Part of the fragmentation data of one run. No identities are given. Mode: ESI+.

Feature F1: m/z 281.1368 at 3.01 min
      m/e INTENSITY
  99.0463       168
 160.9958       161
 163.0784       168
 183.1092       150
 189.1227       268
 205.1175       152
 207.0929       188
 245.1307       388
 246.1508       152
 263.1250       241
 263.1484       184
 263.2276       220
 265.2584       159
 281.1379       999

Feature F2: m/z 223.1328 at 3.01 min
      m/e INTENSITY
  98.9775       187
 163.1325       160
 164.1089       123
 166.0866       155
 169.0455       158
 175.0692       163
 176.1414       203
 179.0988       251
 193.0841       158
 204.1030       152
 205.0238       128
 205.1017       128
 207.1675       131
 223.1328       999

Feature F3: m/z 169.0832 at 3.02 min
      m/e INTENSITY
  81.0706       673
 105.0329       398
 107.0916       999
 109.0272       765
 109.1044       704
 113.0580       143
 113.0969       296
 125.0609       938
 128.0269       765
 139.0599       734
 141.0544       520
 162.0159       887

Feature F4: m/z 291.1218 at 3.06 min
      m/e INTENSITY
  93.0695        45
  99.0782        51
 105.0293       141
 120.0840        38
 130.0818        41
 137.0463        45
 160.9791        53
 163.1041        41
 249.0900        34
 256.0899        37
 284.0373        34
 289.0978        54
 289.1416        45
 291.1183       999

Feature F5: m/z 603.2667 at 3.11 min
      m/e INTENSITY
 227.0578       129
 245.0677       150
 263.0812       236
 337.1007        51
 365.1260        78
 415.1646       999
 416.1202        45
 416.1621       104

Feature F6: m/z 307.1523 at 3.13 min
      m/e INTENSITY
  81.0660        34
 108.0837        29
 116.0719        34
 169.0650        32
 178.0736        27
 219.0539        28
 262.1745        27
 270.1831        29
 270.2141        27
 271.1251        48
 289.1507        30
 305.1362        69
 305.2136        39
 307.1519       999

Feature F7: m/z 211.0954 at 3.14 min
      m/e INTENSITY
  98.9832        52
 105.0307       418
 106.0136        44
 106.0392        44
 121.0633        46
 127.0868        48
 133.0674        57
 135.0726        65
 149.0601       999
 150.0613       122
 165.1019        52
 165.1285        45
 195.1395        53
 211.0919       654

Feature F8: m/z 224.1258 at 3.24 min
      m/e INTENSITY
  98.0541       569
 102.9880       402
 117.0914       597
 133.0737       583
 165.0872       944
 167.0966       999
 181.0737       777
 183.1057       319
 189.1226       763
 196.9981       472
 207.0734       749
 207.1012       638
 207.1271       569

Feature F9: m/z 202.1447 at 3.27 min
      m/e INTENSITY
  86.0939       194
 105.0370       197
 109.0986       200
 116.9606       172
 125.0976       129
 132.1016       618
 145.0146       117
 156.1349       344
 174.0578        55
 179.0032       366
 183.1339       178
 184.1184       157
 184.1283       166
 202.1468       999

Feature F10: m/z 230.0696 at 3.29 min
      m/e INTENSITY
 105.0350       999
 106.0366       192
 149.0634       311
 150.0655       519
 161.9904       195
 169.1266       204
 179.0021       232
 197.0086       713
 207.0523       358
 212.0980       534
 215.0210       512
 216.0126       207
 219.0139       198
 225.0723       666

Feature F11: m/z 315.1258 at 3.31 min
      m/e INTENSITY
 105.0332       139
 106.0403        42
 149.0606       999
 150.0639        97
 211.0789        74
 213.0999        52
 223.0743        47
 237.0910        75
 238.1054        31
 251.1110        48
 279.1368       136
 280.1434        37
 297.1469       124

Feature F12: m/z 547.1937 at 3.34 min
      m/e INTENSITY
 233.0768       124
 337.1044       999
 338.1078       142

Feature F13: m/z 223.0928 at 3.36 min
      m/e INTENSITY
 121.0472        38
 126.0681        57
 129.0324        48
 138.0875        58
 151.0697        48
 159.9661        40
 162.0907        30
 165.0980        41
 181.1145        86
 204.9907        46
 207.1260        38
 210.0903        48
 223.0906       999

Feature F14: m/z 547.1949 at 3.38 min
      m/e INTENSITY
 233.0766       129
 234.0846        42
 337.1054       999
 338.1038       176
 339.1119        33

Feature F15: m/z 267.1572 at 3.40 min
      m/e INTENSITY
 153.9571        57
 157.1008        78
 159.0753        70
 167.1151        56
 188.1017        67
 191.1146        55
 225.1413        58
 231.1846        57
 248.1468        57
 249.1430        63
 251.0475        59
 251.1501        80
 265.1463       116
 267.1539       999

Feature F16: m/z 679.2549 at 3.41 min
      m/e INTENSITY
 335.1799       107
 337.1037       569
 338.1157       122
 351.1848        61
 351.2168        54
 365.1341       999
 366.0725        30
 366.0947        43
 366.1374       244
 367.1442        59
 367.2072        48

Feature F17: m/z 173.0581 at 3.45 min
      m/e INTENSITY
  88.0141       217
 136.0543        42
 137.0659       109
 154.0879       158
 155.1127       143
 160.9959       145
 173.0574       999

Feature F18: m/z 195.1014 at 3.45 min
      m/e INTENSITY
  95.0716       721
 109.0681       832
 135.0715       638
 148.8532       999
 166.8482       777
 172.0074       915
 176.1461       583
 177.0485       707

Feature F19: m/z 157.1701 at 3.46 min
      m/e INTENSITY
  93.0638       200
 117.0885       208
 133.9732        51
 139.0809        79
 157.1702       999

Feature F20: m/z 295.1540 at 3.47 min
      m/e INTENSITY
 101.0649        56
 105.0651        48
 161.0442        53
 209.1240        56
 211.1367        51
 232.1401        64
 276.2053       121
 277.2169        57
 279.1239        65
 279.1504       104
 279.1905       101
 293.1325        61
 293.2349        67
 295.1497       999

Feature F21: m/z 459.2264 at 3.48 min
      m/e INTENSITY
  89.0574        42
 111.0864        33
 144.1075        34
 165.0916        42
 215.1409        35
 233.0341       110
 233.0808       999
 234.0854        77
 236.0746        38
 249.1443       135
 250.1464        36
 261.1024        36
 302.0584        36
 457.1526        53

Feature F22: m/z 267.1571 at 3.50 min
      m/e INTENSITY
 125.0620        51
 163.1464        37
 169.0796        59
 183.1001        41
 223.1628        44
 231.1395        59
 241.0698        44
 241.0915        46
 248.0926        46
 249.1858        38
 251.1582        39
 252.0336        43
 265.1408        47
 267.1559       999

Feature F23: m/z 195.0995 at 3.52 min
      m/e INTENSITY
  82.1144        41
  95.0884        30
 119.0761        24
 150.0884        47
 162.0319        91
 177.1402       118
 179.0995        71
 195.0963       999

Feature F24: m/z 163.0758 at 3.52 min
      m/e INTENSITY
 101.0856        72
 105.0186       353
 105.0340       300
 107.0738       128
 108.0681        83
 125.0933        16
 147.1245        75
 157.0492        89
 163.0782       999

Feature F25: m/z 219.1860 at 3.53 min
      m/e INTENSITY
  94.9631        22
 105.0207        20
 105.0352       105
 105.0734        20
 149.1041        24
 151.1198        26
 169.1216        17
 173.1304        21
 197.0255        18
 201.1524        21
 203.0481        22
 209.0825        28
 211.0256        26
 219.1870       999

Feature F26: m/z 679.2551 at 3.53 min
      m/e INTENSITY
 337.1046       526
 338.1069       124
 339.1118        33
 365.1356       999
 365.1922        37
 366.1401       191
 367.1393        48

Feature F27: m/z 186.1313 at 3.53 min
      m/e INTENSITY
  85.0053       390
  85.0247       570
 108.0881       390
 115.0782       406
 115.1186       640
 123.1133       304
 139.0844       421
 139.1156       406
 149.0939       437
 159.9727       484
 163.1206       999
 167.0809       500
 167.1021       320
 169.1119       687

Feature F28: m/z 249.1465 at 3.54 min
      m/e INTENSITY
 122.0886        29
 127.0778        33
 143.1093        38
 162.1125        18
 172.1016        27
 203.1107        23
 222.1071        26
 225.0448        22
 232.1349        36
 233.1170        35
 233.1669        20
 235.9839        21
 247.0633        19
 249.1443       999

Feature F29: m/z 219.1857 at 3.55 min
      m/e INTENSITY
  93.0734        41
 105.0235        35
 105.0371        61
 105.0717        66
 113.9632        30
 125.0868        29
 127.1116        26
 158.1581        35
 173.1143        30
 183.0980        36
 197.0202        28
 206.0956        34
 215.0220        57
 219.1837       999

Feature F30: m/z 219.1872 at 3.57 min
      m/e INTENSITY
  84.0439        49
 105.0392        78
 105.0667        80
 116.0776        89
 167.0370        41
 177.1251        53
 179.0027        62
 179.1043        69
 183.0814       163
 195.0503        98
 201.1304        45
 216.0541        51
 219.1875       999

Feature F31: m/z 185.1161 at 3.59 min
      m/e INTENSITY
  93.0689        40
  99.0850        51
 123.1127        49
 125.0761        44
 140.1173        46
 163.0803        45
 163.1154        42
 166.0864        40
 167.0810        56
 167.1078       161
 168.1089        45
 180.0260        33
 181.1245        39
 185.1149       999

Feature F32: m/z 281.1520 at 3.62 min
      m/e INTENSITY
 113.0636       152
 151.1080       183
 167.1500       161
 177.0582       168
 190.1600       171
 197.0353       202
 197.0612       202
 200.0778       154
 207.0777       164
 211.0783       999
 212.0500       157
 225.0924       380
 265.2445       323
 279.1564       242

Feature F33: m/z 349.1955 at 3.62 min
      m/e INTENSITY
 140.1215        57
 163.0647        56
 169.0983        61
 189.0981        56
 243.0693        61
 293.1253        57
 297.0293        65
 313.2393        62
 316.1891        58
 331.1792        62
 333.1796        74
 333.2152        89
 347.1820        80
 349.1971       999

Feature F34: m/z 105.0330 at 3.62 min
      m/e INTENSITY
 104.9851       125
 105.0183       199
 105.0346       999
 105.0625       104

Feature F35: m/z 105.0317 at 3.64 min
      m/e INTENSITY
  95.0493       999

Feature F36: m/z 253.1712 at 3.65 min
      m/e INTENSITY
 111.1185       837
 115.0404       824
 116.0497       624
 125.0642       762
 129.0784       624
 132.1092       824
 163.1162       812
 178.0276       936
 209.0711       749
 217.0421       749
 233.0898       861
 235.1157       899
 235.1684       999
 236.1320       712

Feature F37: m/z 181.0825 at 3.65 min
      m/e INTENSITY
  95.0855       550
 107.0682       999
 148.9464       599
 153.0278       712
 161.0950       975
 163.0821       699
 163.1134       550

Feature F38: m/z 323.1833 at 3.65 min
      m/e INTENSITY
 155.0817       173
 185.1069       176
 205.1148       179
 207.0920       189
 236.1158       184
 247.1315       176
 265.2562       205
 283.2606       216
 289.1871       269
 307.1279       256
 321.1399       360
 321.1759       328
 321.2218       416
 323.1822       999

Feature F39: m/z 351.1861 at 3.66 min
      m/e INTENSITY
  93.0592       116
  95.0538       127
 161.1382       136
 174.9793       130
 177.1305       139
 180.1430       129
 248.1299       161
 275.2597       146
 289.0452       123
 307.2294       120
 335.1619       154
 349.1664       456
 349.2034       388
 351.1818       999

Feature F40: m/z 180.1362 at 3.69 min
      m/e INTENSITY
 105.0373       500
 135.0394       362
 161.1045       551
 163.1042       164
 163.1255       482
 163.1445       999
 180.1372       982

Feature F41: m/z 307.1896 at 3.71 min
      m/e INTENSITY
  95.0480       357
  98.0311       282
  98.0572       304
 179.1294       321
 203.1626       370
 248.1303       330
 270.2162       282
 290.1942       568
 290.2255       282
 291.1927       444
 291.2181       334
 305.1076       299
 305.1754       493
 307.1918       999

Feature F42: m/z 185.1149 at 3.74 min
      m/e INTENSITY
  97.0802        56
 139.1523        99
 153.0241        37
 163.1153       320
 167.1071        90
 180.9403        28
 181.1096        75
 181.1298        44
 183.1309        65
 185.1121       999

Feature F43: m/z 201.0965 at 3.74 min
      m/e INTENSITY
  96.0900       589
  99.0814       999
 109.1039       871
 115.9942       512
 137.0919       504
 143.0869       589
 165.1654       324
 182.0957       418

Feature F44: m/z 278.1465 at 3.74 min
      m/e INTENSITY
  93.0673       422
 100.9813       520
 105.0389       999
 121.0622       512
 121.0996       487
 124.0868       512
 137.0705       439
 156.1389       406
 199.1071       422
 228.0813       406
 230.0708       479
 251.2361       447
 261.1259       706
 278.1425       983

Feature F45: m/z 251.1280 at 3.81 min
      m/e INTENSITY
 111.0804        81
 115.0554        92
 118.0951       126
 119.0558       119
 123.0795       160
 133.9677        99
 192.1362        92
 211.1714       118
 221.1089       107
 228.1450        86
 229.0598        84
 248.0525        96
 249.1955        82
 251.1272       999

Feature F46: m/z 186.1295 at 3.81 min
      m/e INTENSITY
  91.0568       179
 115.0555       168
 127.0705       228
 149.0955       179
 163.1091       386
 167.0921       221
 168.1044       249
 171.1428       182
 181.1214       284
 183.8284       126
 186.1302       999

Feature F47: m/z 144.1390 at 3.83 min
      m/e INTENSITY
  83.0521       172
  88.0753       166
 122.0104       137
 126.0993        36
 127.0558       234
 144.1357       999

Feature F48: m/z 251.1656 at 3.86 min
      m/e INTENSITY
  95.0782        72
  99.0471        65
 120.0483        38
 149.0674        52
 166.0878        40
 176.1505        49
 191.1061        59
 193.0332        31
 208.9363        75
 214.0782        55
 217.1600        66
 247.0813        59
 249.1229        55
 251.1622       999

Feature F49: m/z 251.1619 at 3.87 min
      m/e INTENSITY
  97.9851        72
 120.0699        48
 123.0783        45
 128.0656        57
 153.0844        56
 167.0779        50
 191.1021        42
 192.1440        55
 194.1163        50
 223.1278        47
 233.1217        37
 233.1539        64
 235.0953        34
 251.1595       999

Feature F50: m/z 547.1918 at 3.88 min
      m/e INTENSITY
 233.0784       185
 337.1059       999
 338.0635        43
 338.1071       160
 339.1134        38
 365.1402        31

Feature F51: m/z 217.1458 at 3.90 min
      m/e INTENSITY
 105.0295       396
 143.0645       259
 145.0952       214
 153.1248       457
 160.9911       105
 163.1046       113
 170.1893       198
 177.7932        61
 188.1269       198
 195.0525       324
 197.0032       182
 199.1444       182
 215.0069       218
 217.1496       999

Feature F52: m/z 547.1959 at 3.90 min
      m/e INTENSITY
 233.0812       123
 234.0818        31
 337.0516        49
 337.1060       999
 338.1092       194
 545.2907        36

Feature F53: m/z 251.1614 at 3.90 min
      m/e INTENSITY
  86.0659       195
 107.0838       115
 123.0490       152
 141.0547       172
 143.0804       126
 168.0569       201
 183.0897       135
 209.1156       149
 232.1760       135
 235.1778       181
 235.1943       155
 247.0861       132
 249.1279       106
 251.1577       999

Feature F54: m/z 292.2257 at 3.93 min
      m/e INTENSITY
 109.1075       306
 150.0912       267
 176.1510       291
 195.1029       330
 197.1289       451
 209.1530       262
 209.1930       340
 220.1360       344
 231.1795       402
 235.0238       267
 235.0888       315
 246.2281       359
 274.2129       999
 275.1543       296

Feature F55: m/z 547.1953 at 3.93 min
      m/e INTENSITY
 233.0535        98
 233.0844        99
 243.1569        45
 261.1133       146
 305.1731        49
 307.1551        66
 333.1913        46
 336.9925        81
 337.0288        65
 337.1036       999
 338.1144       304
 365.1417        58
 545.2816        70
 545.3448        62

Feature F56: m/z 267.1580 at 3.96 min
      m/e INTENSITY
  93.0666       348
  99.0431       511
 159.1193       895
 168.1558       407
 174.1027       370
 177.1316       503
 179.1411       407
 183.0877       348
 205.1035       392
 226.0029       392
 237.0664       400
 249.1478       999
 250.1554       437
 250.2027       474

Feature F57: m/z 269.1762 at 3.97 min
      m/e INTENSITY
 115.0406       273
 137.1001       283
 159.1220       330
 169.1240       311
 177.1247       999
 204.1363       287
 210.1223       480
 225.1172       386
 227.1331       330
 235.1720       330
 245.0840       278
 249.1813       311
 251.1538       768
 251.2024       778

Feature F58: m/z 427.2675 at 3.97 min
      m/e INTENSITY
  83.0376        43
 176.1436        37
 247.0767        43
 254.1879        48
 300.9826        38
 317.9435        39
 369.1859        40
 407.2277        44
 409.2273        43
 411.3226        46
 417.1049        39
 425.2202       117
 425.2535       108
 427.2695       999

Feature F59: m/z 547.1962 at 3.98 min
      m/e INTENSITY
 233.0803       193
 335.1874        33
 337.0270        48
 337.1055       999
 338.1047       217
 339.1088        35
 545.2175        31
 545.2740        65

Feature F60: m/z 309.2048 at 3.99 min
      m/e INTENSITY
 105.0327       248
 121.1044       233
 122.0947       248
 123.0800       379
 147.0833       263
 175.1087       252
 209.1398       270
 235.1451       230
 249.1564       350
 291.0205       266
 291.1890       226
 293.1782       244
 293.2103       409
 307.1873       999

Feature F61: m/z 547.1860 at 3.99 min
      m/e INTENSITY
 161.0888        40
 233.0784       211
 233.1631        43
 261.0977        81
 307.1839       130
 309.1614        49
 309.1871        63
 309.2137        59
 315.1031        41
 319.1246        46
 337.1036       999
 338.1062       144
 339.1529        50
 545.2831       129

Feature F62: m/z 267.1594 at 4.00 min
      m/e INTENSITY
 105.0258       287
 159.1205       189
 191.0446       163
 204.1433       149
 215.1463       180
 219.0965       146
 232.0935       175
 247.1693       149
 249.1536       183
 249.1801       180
 251.1573       197
 251.2091       248
 265.1335       146
 267.1555       999

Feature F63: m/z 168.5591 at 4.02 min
      m/e INTENSITY
  96.0852       251
 104.9881       217
 105.0114        82
 105.0340       999
 105.0668       135
 105.1377       140
 105.9106       111
 113.9542       174
 114.9959       227
 115.9931       241
 123.1141       256
 141.0863       304
 142.1359        53

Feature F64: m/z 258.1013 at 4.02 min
      m/e INTENSITY
 105.0339       389
 160.9868       288
 163.0766       868
 164.0792       999
 173.0457       141
 179.0071       220
 197.0077       366
 209.0557       173
 209.0772       330
 215.0096       286
 215.0282       601
 240.1082       167
 240.1253       153
 258.1013       398

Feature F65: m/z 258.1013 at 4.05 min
      m/e INTENSITY
  97.0653       225
  99.0844       237
 105.0264       325
 106.0439       221
 136.0168       333
 160.9888       333
 163.0776       983
 164.0795       361
 165.0743       309
 197.0112       554
 199.1677       229
 205.0817       221
 215.0203       999
 240.1349       257

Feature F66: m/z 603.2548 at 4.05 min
      m/e INTENSITY
 261.1082       319
 262.1141        45
 365.1367       999
 366.1366       130

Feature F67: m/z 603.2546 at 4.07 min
      m/e INTENSITY
 261.0660        42
 261.1086       229
 262.1073        46
 365.1354       999
 365.1830        31
 366.1365       232
 367.1424        31

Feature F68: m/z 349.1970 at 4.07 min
      m/e INTENSITY
  83.0860        57
  97.0700        61
 179.1269        68
 216.1366        66
 231.0980        69
 261.1235        55
 276.0174        56
 285.1368        61
 312.2475        68
 313.1038        56
 313.1817        93
 347.0497        56
 347.1479       143
 349.1985       999

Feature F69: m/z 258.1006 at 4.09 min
      m/e INTENSITY
 105.0313       333
 117.0948       138
 131.0052       192
 160.9895       436
 163.0755       784
 164.0813       459
 179.0047       306
 191.0591       189
 197.0070       342
 197.0821       151
 215.0225       999
 239.1398       179
 240.1395       454
 240.1834       351

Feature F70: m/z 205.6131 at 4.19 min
      m/e INTENSITY
  84.0480       534
 105.0735       999
 122.0919       534
 123.1227       455
 123.9811       406
 151.0740       465
 160.9810       455
 165.0565       435
 179.0686       326
 191.0633       465
 193.0331       346
 197.0775       277
 204.0739       317

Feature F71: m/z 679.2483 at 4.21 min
      m/e INTENSITY
 163.0773        30
 337.1066       699
 338.1112        87
 353.2368        47
 365.0520        41
 365.1363       999
 366.1409       291
 367.1455        34

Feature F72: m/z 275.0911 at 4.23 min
      m/e INTENSITY
 105.0729       773
 115.0798       759
 137.1036       812
 151.1123       693
 174.1516       666
 191.0442       653
 206.1549       679
 241.0151       999
 242.1120       799
 255.1718       746
 259.1026       812
 259.2133       879
 267.0781       666
 273.1330       773

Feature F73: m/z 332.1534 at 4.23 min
      m/e INTENSITY
 123.0489        90
 127.1095       113
 143.0866       107
 149.0197        86
 149.0603       999
 150.0646       112
 165.0921       105
 168.1435        84
 175.0867       135
 251.2001       114
 277.2038       110
 279.2393       137
 309.6683        94
 330.2700       136

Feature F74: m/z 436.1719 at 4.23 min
      m/e INTENSITY
 167.1177       338
 175.1002       425
 199.1556       357
 233.0801       507
 235.1396       579
 263.1364       352
 313.1199       560
 323.2022       362
 347.1280       483
 377.1253       565
 377.1638       999
 401.2283       338
 434.2147       545
 434.2822       685

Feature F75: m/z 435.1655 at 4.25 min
      m/e INTENSITY
 107.0885        64
 175.1149        78
 189.1174        63
 227.0921        44
 227.1293        99
 228.1408        47
 235.1293        69
 245.1397       237
 246.1479        60
 317.1105        55
 317.1387        47
 415.2327        88
 433.2415       186
 435.1599       999

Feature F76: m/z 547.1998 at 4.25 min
      m/e INTENSITY
 210.0920        41
 233.0758       156
 234.0901        51
 307.1557        34
 337.1062       999
 338.1093       130
 545.3419        68

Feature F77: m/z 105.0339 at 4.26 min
      m/e INTENSITY
 105.0321       999
 105.0668       160
 105.2103        53

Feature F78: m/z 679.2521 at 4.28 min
      m/e INTENSITY
 335.1956        30
 337.1044       635
 338.1156       134
 339.1094        37
 363.1762        56
 365.0349        44
 365.1379       999
 366.0894        41
 366.1369       293
 367.1319        41

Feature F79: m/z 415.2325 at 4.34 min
      m/e INTENSITY
  97.1018        99
 125.0899        65
 167.0714        61
 171.0880        91
 189.1128       172
 190.1145       115
 227.0930        60
 227.1283       178
 230.2249        92
 261.1043        82
 298.0778        77
 302.2120        70
 413.2553        60
 415.2264       999

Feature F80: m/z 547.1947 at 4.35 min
      m/e INTENSITY
 233.0735       103
 337.1046       999
 338.1112       226

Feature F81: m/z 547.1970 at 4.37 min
      m/e INTENSITY
 163.0755        32
 219.0100        39
 233.0779       124
 337.1054       999
 337.2191        47
 338.1107       240
 339.1248        40
 545.2919        54
 545.3457        37

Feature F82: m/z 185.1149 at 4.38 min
      m/e INTENSITY
 109.0143        40
 124.0629        70
 144.1154        72
 144.1427        79
 145.1278        78
 159.9728        76
 168.1406        90
 183.1020        61
 185.1127       999

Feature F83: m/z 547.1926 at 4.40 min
      m/e INTENSITY
 233.0829       193
 234.0793        36
 337.1035       999
 338.1100       187
 415.2665        31
 545.3339        32

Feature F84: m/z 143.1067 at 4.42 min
      m/e INTENSITY
 101.0974        37
 126.0944        52
 143.1104       999

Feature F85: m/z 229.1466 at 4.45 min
      m/e INTENSITY
  93.0665       160
  96.0553       131
 105.0304       173
 174.0611       165
 175.1404       146
 193.0912       139
 193.1541       217
 210.1543       233
 211.0754       207
 211.1023       337
 211.1355       999
 212.0765       173
 212.1286       254
 213.1469       118

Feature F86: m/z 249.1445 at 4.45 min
      m/e INTENSITY
 115.1050       894
 121.0668       376
 129.0556       553
 184.0632       941
 197.0163       999
 207.1053       623
 232.2018       588
 245.1228       388
 247.2047       494

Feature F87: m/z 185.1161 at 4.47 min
      m/e INTENSITY
 126.1330       106
 144.1442        46
 167.0993        79
 170.0578       111
 180.0108       181
 185.1146       999

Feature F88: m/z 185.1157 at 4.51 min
      m/e INTENSITY
 100.9245        46
 105.0307       102
 123.0864       105
 141.0908       151
 163.1027       138
 167.1059       102
 168.9935       140
 185.1141       999

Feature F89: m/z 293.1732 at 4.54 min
      m/e INTENSITY
  99.0874       386
 143.1161       392
 147.1069       312
 155.0977       471
 167.1046       341
 183.0832       494
 183.1026       539
 189.1107       573
 235.1243       352
 275.1444       414
 275.2028       999
 277.2149       488
 291.1426       341
 291.1863       676

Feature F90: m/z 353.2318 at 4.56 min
      m/e INTENSITY
  95.0485       103
 157.0892       125
 167.1127       107
 185.0857       110
 195.1017       112
 218.0894       157
 254.1321       129
 287.0074       109
 306.1752       118
 334.2360       125
 350.9494       109
 351.1778       382
 351.2105       925
 353.2277       999

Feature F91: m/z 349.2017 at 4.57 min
      m/e INTENSITY
  95.0866       253
 123.1192       378
 129.0841       280
 159.1137       272
 165.0520       253
 233.0827       341
 235.0635       253
 263.1555       253
 284.2595       257
 292.1937       265
 330.2017       291
 331.2184       386
 347.1491       253
 347.1862       999

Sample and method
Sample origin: Homo sapiens
MS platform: maXis
Study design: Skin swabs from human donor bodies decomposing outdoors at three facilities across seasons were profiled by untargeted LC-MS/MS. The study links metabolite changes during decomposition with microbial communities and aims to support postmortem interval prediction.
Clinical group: deceased
Extract: 80% methanol
Material: skin swab
Method: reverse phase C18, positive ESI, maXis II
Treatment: decomposition of donor body outdoors
Dataset: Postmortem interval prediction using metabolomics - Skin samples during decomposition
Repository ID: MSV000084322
